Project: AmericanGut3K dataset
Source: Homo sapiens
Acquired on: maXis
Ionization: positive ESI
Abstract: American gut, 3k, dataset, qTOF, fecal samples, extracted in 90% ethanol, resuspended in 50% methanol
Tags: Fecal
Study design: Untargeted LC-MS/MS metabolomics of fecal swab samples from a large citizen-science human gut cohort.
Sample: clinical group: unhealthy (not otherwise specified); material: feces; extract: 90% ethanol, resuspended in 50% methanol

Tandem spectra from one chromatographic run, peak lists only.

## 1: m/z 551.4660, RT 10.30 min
mass=89.0610, height=28
mass=98.9852, height=28
mass=131.1054, height=80
mass=133.0830, height=40
mass=215.1292, height=27
mass=277.1927, height=34
mass=293.2069, height=35
mass=317.2100, height=33
mass=474.1793, height=34
mass=480.3274, height=64
mass=539.3348, height=30
mass=548.4014, height=31
mass=549.1285, height=38
mass=551.4643, height=100

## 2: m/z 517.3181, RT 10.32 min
mass=123.0404, height=5
mass=188.1451, height=5
mass=199.0928, height=5
mass=295.2694, height=6
mass=306.2732, height=5
mass=469.3076, height=4
mass=479.3187, height=14
mass=480.3280, height=5
mass=514.7882, height=8
mass=514.9987, height=7
mass=515.2301, height=7
mass=515.3063, height=40
mass=515.3550, height=100
mass=515.5592, height=5

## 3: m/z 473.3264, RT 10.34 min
mass=98.9828, height=8
mass=165.0939, height=5
mass=220.1076, height=7
mass=245.0976, height=7
mass=267.1670, height=7
mass=315.2606, height=8
mass=318.7926, height=4
mass=363.1707, height=5
mass=412.2125, height=4
mass=469.8345, height=9
mass=470.4614, height=5
mass=471.3316, height=100
mass=471.4010, height=7

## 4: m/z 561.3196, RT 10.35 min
mass=137.1319, height=4
mass=165.0933, height=5
mass=180.1139, height=3
mass=412.2998, height=3
mass=427.3417, height=4
mass=443.3697, height=4
mass=512.4568, height=4
mass=522.8898, height=5
mass=558.3670, height=4
mass=558.4558, height=14
mass=559.2688, height=4
mass=559.3802, height=67
mass=559.5225, height=27
mass=561.3228, height=100

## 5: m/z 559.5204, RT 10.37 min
mass=87.0446, height=8
mass=89.0610, height=5
mass=118.0835, height=4
mass=124.0856, height=4
mass=165.0890, height=7
mass=172.0723, height=4
mass=179.0689, height=4
mass=203.1256, height=5
mass=299.1458, height=4
mass=453.4466, height=5
mass=515.3174, height=9
mass=544.3276, height=4
mass=557.0255, height=5
mass=559.5184, height=100

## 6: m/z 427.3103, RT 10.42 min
mass=167.0680, height=38
mass=191.1015, height=64
mass=222.1997, height=36
mass=233.1465, height=60
mass=258.9642, height=56
mass=288.9491, height=100
mass=382.3215, height=53
mass=384.9130, height=38
mass=386.9437, height=51

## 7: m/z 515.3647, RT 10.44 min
mass=85.1025, height=41
mass=220.1273, height=39
mass=257.2638, height=59
mass=387.2725, height=31
mass=427.7881, height=37
mass=469.3083, height=31
mass=473.2755, height=43
mass=475.0160, height=31
mass=506.2959, height=61
mass=509.7118, height=37
mass=512.2731, height=71
mass=512.5164, height=100
mass=513.3386, height=35
mass=513.3694, height=80

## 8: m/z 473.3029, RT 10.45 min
mass=165.0921, height=6
mass=365.7934, height=3
mass=368.3764, height=3
mass=392.0063, height=5
mass=427.2558, height=5
mass=470.4167, height=5
mass=470.4777, height=3
mass=471.1480, height=6
mass=471.2562, height=6
mass=471.3283, height=100
mass=473.3093, height=29

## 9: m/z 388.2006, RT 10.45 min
mass=130.0712, height=30
mass=200.0681, height=54
mass=302.8258, height=54
mass=341.1820, height=72
mass=386.1590, height=34
mass=388.1986, height=100

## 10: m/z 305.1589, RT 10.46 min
mass=166.1534, height=8
mass=303.1066, height=4
mass=303.1445, height=6
mass=305.1565, height=100

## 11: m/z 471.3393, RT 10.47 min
mass=187.0405, height=95
mass=287.3112, height=90
mass=306.1504, height=62
mass=339.1407, height=87
mass=402.2904, height=72
mass=468.3032, height=56
mass=469.2428, height=100
mass=469.2749, height=69

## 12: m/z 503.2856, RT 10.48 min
mass=257.1878, height=4
mass=296.1922, height=5
mass=337.1573, height=3
mass=354.2104, height=3
mass=367.2566, height=3
mass=405.1956, height=3
mass=411.2735, height=7
mass=457.2700, height=15
mass=458.2704, height=3
mass=500.3450, height=3
mass=501.2556, height=3
mass=501.3738, height=5
mass=503.2853, height=100

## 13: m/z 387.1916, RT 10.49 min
mass=341.1964, height=27
mass=341.9917, height=21
mass=345.2188, height=11
mass=367.3585, height=8
mass=384.2701, height=16
mass=385.2562, height=100

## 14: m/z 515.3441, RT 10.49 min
mass=165.0935, height=56
mass=284.2694, height=100
mass=336.1914, height=29
mass=383.0102, height=31
mass=401.2058, height=52
mass=426.8011, height=51
mass=479.3083, height=38
mass=489.3399, height=57
mass=491.1917, height=39
mass=512.5222, height=61
mass=512.7830, height=36
mass=513.2863, height=33
mass=513.3405, height=33
mass=513.4463, height=34

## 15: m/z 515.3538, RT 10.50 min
mass=199.1745, height=4
mass=256.2604, height=4
mass=283.2644, height=4
mass=317.3601, height=7
mass=375.1529, height=4
mass=381.0238, height=4
mass=420.2411, height=4
mass=427.2703, height=6
mass=468.3541, height=4
mass=469.3238, height=13
mass=485.9437, height=5
mass=504.8542, height=4
mass=513.3210, height=5
mass=515.3578, height=100

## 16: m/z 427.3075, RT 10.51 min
mass=133.0811, height=6
mass=165.0880, height=12
mass=227.1649, height=6
mass=329.2438, height=6
mass=425.2847, height=12
mass=427.3025, height=100
